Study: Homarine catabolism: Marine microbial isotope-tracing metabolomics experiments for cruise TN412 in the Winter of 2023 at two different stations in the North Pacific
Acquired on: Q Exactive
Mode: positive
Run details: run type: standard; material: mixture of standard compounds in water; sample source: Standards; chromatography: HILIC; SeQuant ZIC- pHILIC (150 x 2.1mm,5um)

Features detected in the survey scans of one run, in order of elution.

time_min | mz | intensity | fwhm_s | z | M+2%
8.39 | 327.141 | 1.9e5 | 11 | - | -
8.39 | 113.109 | 1.9e5 | 15 | - | -
8.39 | 119.036 | 1.2e5 | 14 | - | -
8.39 | 373.155 | 1.2e5 | 12 | - | -
8.39 | 486.067 | 1.1e5 | 12 | - | -
8.39 | 257.153 | 8.7e4 | 26 | - | -
8.39 | 624.070 | 8.6e4 | 12 | - | -
8.39 | 270.085 | 7.8e4 | 14 | - | -
8.39 | 98.985 | 5.1e4 | 22 | - | -
8.39 | 105.057 | 5.1e4 | 15 | - | -
8.39 | 290.269 | 4.8e4 | 18 | - | -
8.39 | 384.358 | 3.8e4 | 10 | - | -
8.39 | 355.368 | 3.7e4 | 13 | - | -
8.39 | 166.098 | 3.5e4 | 18 | - | -
8.39 | 123.945 | 3.0e4 | 8 | - | -
8.40 | 213.094 | 1.1e5 | 25 | - | -
8.40 | 561.156 | 9.0e4 | 10 | - | -
8.40 | 480.176 | 7.4e4 | 14 | - | -
8.40 | 342.177 | 6.0e4 | 10 | - | -
8.40 | 112.050 | 5.6e4 | 10 | - | -
8.40 | 439.194 | 5.3e4 | 14 | - | -
8.40 | 380.191 | 5.1e4 | 14 | - | -
8.40 | 150.027 | 4.7e4 | 44 | - | -
8.40 | 198.185 | 4.5e4 | 39 | - | -
8.40 | 394.171 | 3.9e4 | 14 | - | -
8.40 | 223.096 | 3.8e4 | 35 | - | -
8.40 | 173.081 | 3.0e4 | 15 | - | -
8.42 | 313.052 | 8.8e4 | 21 | - | -
8.42 | 361.146 | 5.9e4 | 8 | - | -
8.42 | 532.440 | 5.4e4 | 43 | - | -
8.42 | 136.961 | 5.0e4 | 5 | - | -
8.42 | 178.072 | 4.5e4 | 12 | - | -
8.42 | 524.177 | 4.4e4 | 13 | - | -
8.42 | 94.040 | 4.3e4 | 12 | - | -
8.43 | 330.141 | 1.4e5 | 15 | - | -
8.43 | 391.000 | 1.2e5 | 7 | - | -
8.43 | 217.089 | 6.4e4 | 37 | - | -
8.43 | 139.988 | 6.3e4 | 38 | - | -
8.43 | 640.161 | 5.8e4 | 5 | - | -
8.43 | 120.066 | 5.3e4 | 46 | - | -
8.43 | 352.160 | 4.5e4 | 14 | - | -
8.43 | 195.123 | 4.3e4 | 27 | - | -
8.45 | 412.983 | 1.9e5 | 9 | - | -
8.45 | 271.093 | 9.2e4 | 10 | - | -
8.45 | 100.040 | 6.6e4 | 9 | - | -
8.45 | 259.013 | 5.9e4 | 14 | - | -
8.45 | 105.045 | 4.6e4 | 15 | - | -
8.45 | 95.019 | 3.0e4 | 14 | - | -
8.46 | 429.074 | 2.1e5 | 16 | 1 | -
8.46 | 87.045 | 2.0e5 | 18 | - | -
8.46 | 112.174 | 4.8e4 | 18 | - | -
8.46 | 154.086 | 3.7e4 | 30 | - | -
8.46 | 340.348 | 3.3e4 | 5 | - | -
8.48 | 385.102 | 4.8e4 | 7 | - | -
8.48 | 347.028 | 4.7e4 | 10 | - | -
8.48 | 101.108 | 4.0e4 | 34 | - | -
8.48 | 85.077 | 3.7e4 | 28 | - | -
8.48 | 140.082 | 3.4e4 | 8 | - | -
8.48 | 233.960 | 3.2e4 | 6 | - | -
8.49 | 87.092 | 5.3e4 | 49 | - | -
8.51 | 232.154 | 4.6e4 | 14 | - | -
8.51 | 149.060 | 2.9e4 | 9 | - | -
8.52 | 113.110 | 1.5e5 | 6 | - | -
8.52 | 291.107 | 7.8e4 | 10 | - | -
8.52 | 309.137 | 5.0e4 | 22 | - | -
8.52 | 174.014 | 4.3e4 | 12 | - | -
8.52 | 171.138 | 3.1e4 | 27 | - | -
8.54 | 98.985 | 4.1e4 | 31 | - | -
8.54 | 195.996 | 3.6e4 | 4 | - | -
8.55 | 226.107 | 4.7e4 | 20 | - | -
8.55 | 63.064 | 3.0e4 | 12 | - | -
8.55 | 164.136 | 2.8e4 | 22 | - | -
8.57 | 336.165 | 1.2e5 | 25 | - | -
8.57 | 355.934 | 3.8e4 | 34 | - | -
8.57 | 147.003 | 3.3e4 | 18 | - | -
8.57 | 72.045 | 2.8e4 | 10 | - | -
8.57 | 151.097 | 2.7e4 | 24 | - | -
8.57 | 108.081 | 2.7e4 | 21 | - | -
8.58 | 113.109 | 1.5e5 | 13 | - | -
8.58 | 168.985 | 4.4e4 | 24 | - | -
8.58 | 97.040 | 3.5e4 | 32 | - | -
8.58 | 87.056 | 3.2e4 | 22 | - | -
8.58 | 227.170 | 2.8e4 | 5 | - | -
8.58 | 251.055 | 2.8e4 | 7 | - | -
8.60 | 94.066 | 1.3e5 | 14 | - | -
8.60 | 358.090 | 3.8e4 | 31 | - | -
8.61 | 172.097 | 4.5e4 | 26 | - | -
8.61 | 127.087 | 3.1e4 | 22 | - | -
8.61 | 153.091 | 2.7e4 | 11 | - | -
8.63 | 111.092 | 3.2e4 | 26 | - | -
8.63 | 60.058 | 2.9e4 | 13 | - | -
8.64 | 341.104 | 5.5e4 | 26 | - | -
8.64 | 112.421 | 3.2e4 | 10 | - | -
8.66 | 143.082 | 3.7e4 | 11 | - | -
8.66 | 112.076 | 3.6e4 | 32 | - | -
8.66 | 199.180 | 2.8e4 | 27 | - | -
8.66 | 354.099 | 2.8e4 | 13 | - | -
8.67 | 208.934 | 3.8e4 | 24 | - | -
8.67 | 149.117 | 3.8e4 | 22 | - | -
8.67 | 277.128 | 3.3e4 | 7 | - | -
8.69 | 199.169 | 4.9e4 | 61 | - | -
8.69 | 170.042 | 4.1e4 | 21 | - | -
8.69 | 222.113 | 3.9e4 | 26 | - | -
8.69 | 166.098 | 3.5e4 | 13 | - | -
8.69 | 183.102 | 3.2e4 | 19 | - | -
8.69 | 424.264 | 2.9e4 | 10 | - | -
8.71 | 97.992 | 1.3e5 | 15 | - | -
8.71 | 196.097 | 1.1e5 | 14 | - | -
8.71 | 111.805 | 4.0e4 | 31 | - | -
8.71 | 97.089 | 3.8e4 | 37 | - | -
8.71 | 112.421 | 3.4e4 | 11 | - | -
8.71 | 173.081 | 2.8e4 | 5 | - | -
8.71 | 187.144 | 2.8e4 | 12 | - | -
8.71 | 107.086 | 2.6e4 | 7 | - | -
8.72 | 60.058 | 3.1e4 | 9 | - | -
8.74 | 88.040 | 5.4e4 | 19 | - | -
8.74 | 316.188 | 3.6e4 | 21 | - | -
8.74 | 219.047 | 3.4e4 | 19 | - | -
8.74 | 109.076 | 3.2e4 | 22 | - | -
8.75 | 355.368 | 4.3e4 | 16 | - | -
8.75 | 178.986 | 3.0e4 | 20 | - | -
8.77 | 138.049 | 5.9e4 | 8 | - | -
8.77 | 297.049 | 3.3e4 | 24 | - | -
8.77 | 310.310 | 3.2e4 | 11 | - | -
8.77 | 96.958 | 2.9e4 | 14 | - | -
8.79 | 88.051 | 3.6e4 | 28 | - | -
8.79 | 153.139 | 2.8e4 | 9 | - | -
8.79 | 60.082 | 2.7e4 | 22 | - | -
8.80 | 403.112 | 1.2e5 | 19 | 1 | -
8.80 | 122.097 | 3.5e4 | 9 | - | -
8.80 | 148.034 | 3.2e4 | 16 | - | -
8.82 | 149.064 | 3.7e4 | 23 | - | -
8.82 | 106.065 | 3.3e4 | 30 | - | -
8.82 | 144.066 | 3.3e4 | 17 | - | -
8.83 | 139.018 | 1.1e5 | 42 | - | -
8.83 | 392.288 | 5.0e4 | 35 | - | -
8.83 | 177.055 | 4.1e4 | 53 | - | -
8.83 | 214.006 | 3.5e4 | 19 | - | -
8.83 | 366.373 | 3.4e4 | 19 | - | -
8.83 | 246.134 | 3.1e4 | 14 | - | -
8.83 | 113.060 | 2.9e4 | 12 | - | -
8.85 | 312.041 | 9.1e4 | 55 | - | -
8.85 | 87.092 | 6.6e4 | 7 | - | -
8.85 | 141.051 | 3.6e4 | 21 | - | -
8.85 | 216.067 | 3.5e4 | 20 | - | -
8.85 | 251.055 | 3.2e4 | 15 | - | -
8.85 | 241.003 | 2.8e4 | 5 | - | -
8.86 | 114.128 | 4.3e4 | 21 | - | -
8.88 | 135.102 | 4.1e4 | 50 | - | -
8.88 | 492.324 | 3.6e4 | 32 | - | -
8.88 | 265.104 | 3.3e4 | 22 | - | -
8.90 | 64.017 | 6.2e4 | 12 | - | -
8.90 | 156.138 | 6.0e4 | 13 | - | -
8.90 | 126.055 | 3.6e4 | 15 | - | -
8.90 | 180.079 | 3.4e4 | 11 | - | -
8.90 | 251.985 | 3.0e4 | 21 | - | -
8.90 | 298.097 | 2.7e4 | 8 | - | -
8.91 | 113.110 | 1.6e5 | 21 | - | -
8.91 | 292.014 | 7.8e4 | 48 | - | -
8.91 | 210.058 | 6.7e4 | 21 | - | -
8.91 | 165.114 | 3.4e4 | 25 | - | -
8.91 | 99.092 | 3.3e4 | 16 | - | -
8.91 | 170.129 | 2.7e4 | 12 | - | -
8.93 | 216.096 | 4.4e4 | 13 | - | -
8.93 | 405.200 | 3.3e4 | 24 | - | -
8.93 | 315.301 | 2.8e4 | 22 | - | -
8.95 | 167.107 | 2.8e4 | 14 | - | -
8.96 | 62.982 | 1.8e5 | 34 | - | -
8.96 | 139.123 | 3.5e4 | 26 | - | -
8.96 | 60.058 | 3.1e4 | 12 | - | -
8.96 | 170.027 | 2.9e4 | 26 | - | -
8.98 | 234.918 | 7.1e4 | 30 | - | -
8.98 | 104.015 | 4.9e4 | 5 | - | -
8.98 | 362.023 | 4.7e4 | 14 | - | -
8.98 | 257.267 | 4.7e4 | 35 | - | -
8.98 | 162.929 | 3.3e4 | 17 | - | -
8.99 | 104.347 | 5.6e4 | 5 | - | -
8.99 | 110.072 | 4.3e4 | 49 | - | -
8.99 | 198.124 | 3.4e4 | 34 | - | -
8.99 | 112.421 | 2.9e4 | 10 | - | -
9.01 | 186.944 | 4.5e4 | 16 | - | -
9.01 | 304.248 | 3.6e4 | 19 | - | -
9.02 | 123.041 | 2.0e5 | 64 | - | -
9.02 | 105.077 | 8.4e4 | 11 | - | -
9.02 | 144.928 | 7.4e4 | 28 | - | -
9.02 | 467.147 | 4.5e4 | 18 | - | -
9.02 | 215.088 | 3.8e4 | 9 | - | -
9.04 | 412.104 | 1.1e5 | 10 | - | -
9.04 | 457.115 | 9.0e4 | 7 | - | -
9.04 | 399.109 | 8.7e4 | 10 | - | -
9.04 | 356.989 | 5.9e4 | 9 | - | -
9.04 | 112.062 | 5.8e4 | 10 | - | -
9.04 | 73.077 | 5.5e4 | 15 | - | -
9.04 | 290.035 | 4.6e4 | 10 | - | -
9.04 | 359.122 | 4.3e4 | 12 | - | -
9.04 | 107.071 | 4.2e4 | 11 | - | -
9.05 | 74.061 | 1.4e5 | 191 | - | -
9.05 | 115.123 | 6.9e4 | 19 | - | -
9.05 | 126.053 | 6.3e4 | 13 | - | -
9.07 | 105.068 | 1.9e5 | 12 | - | -
